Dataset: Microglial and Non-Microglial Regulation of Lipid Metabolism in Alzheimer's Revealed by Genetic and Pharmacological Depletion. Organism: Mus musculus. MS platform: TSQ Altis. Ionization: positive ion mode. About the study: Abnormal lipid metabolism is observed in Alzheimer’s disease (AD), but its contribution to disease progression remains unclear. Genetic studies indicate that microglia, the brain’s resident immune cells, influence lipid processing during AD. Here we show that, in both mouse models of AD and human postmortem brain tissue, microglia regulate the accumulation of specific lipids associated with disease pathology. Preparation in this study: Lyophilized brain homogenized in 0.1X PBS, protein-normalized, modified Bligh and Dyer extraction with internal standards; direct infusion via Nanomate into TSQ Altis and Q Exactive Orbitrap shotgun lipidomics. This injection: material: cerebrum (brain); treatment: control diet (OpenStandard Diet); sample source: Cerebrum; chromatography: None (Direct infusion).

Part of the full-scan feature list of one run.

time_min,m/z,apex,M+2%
0.11,495.5,3.5e4,-
0.12,466.9,8.7e4,-
0.12,387.6,5.3e4,-
0.15,537.3,5.6e4,-
0.15,583.8,4.4e4,-
0.15,446.8,3.2e4,-
0.15,490.8,2.9e4,-
0.15,433.9,2.0e4,-
0.17,572.3,6.4e4,-
0.18,555.0,3.7e4,-
0.20,512.8,3.1e4,-
0.21,510.8,4.1e4,-
0.23,582.2,5.4e4,-
0.23,553.7,4.6e4,-
0.24,528.4,4.7e4,-
0.26,400.5,7.4e4,-
0.26,508.7,3.5e4,-
0.26,505.8,3.2e4,-
0.26,586.0,3.1e4,-
0.26,481.6,2.6e4,-
0.27,386.4,7.1e4,-
0.27,398.9,5.4e4,-
0.27,560.6,4.4e4,-
0.27,523.9,3.7e4,-
0.29,399.6,1.6e5,-
0.29,391.5,7.2e4,-
0.30,527.7,4.1e4,-
0.30,567.6,3.6e4,-
0.32,431.9,3.0e4,-
0.32,513.8,2.8e4,-
0.33,578.6,2.9e4,-
0.33,451.7,2.0e4,-
0.35,524.8,5.4e4,-
0.35,414.6,3.7e4,-
0.35,469.4,3.3e4,-
0.36,556.7,3.1e4,-
0.38,424.4,3.9e4,-
0.38,482.9,3.2e4,-
0.38,474.9,2.6e4,-
0.39,539.9,3.8e4,-
0.39,537.4,3.6e4,-
0.44,538.9,3.0e4,-
0.45,497.5,4.3e4,-
0.48,578.1,4.8e4,-
0.48,599.5,3.0e4,-
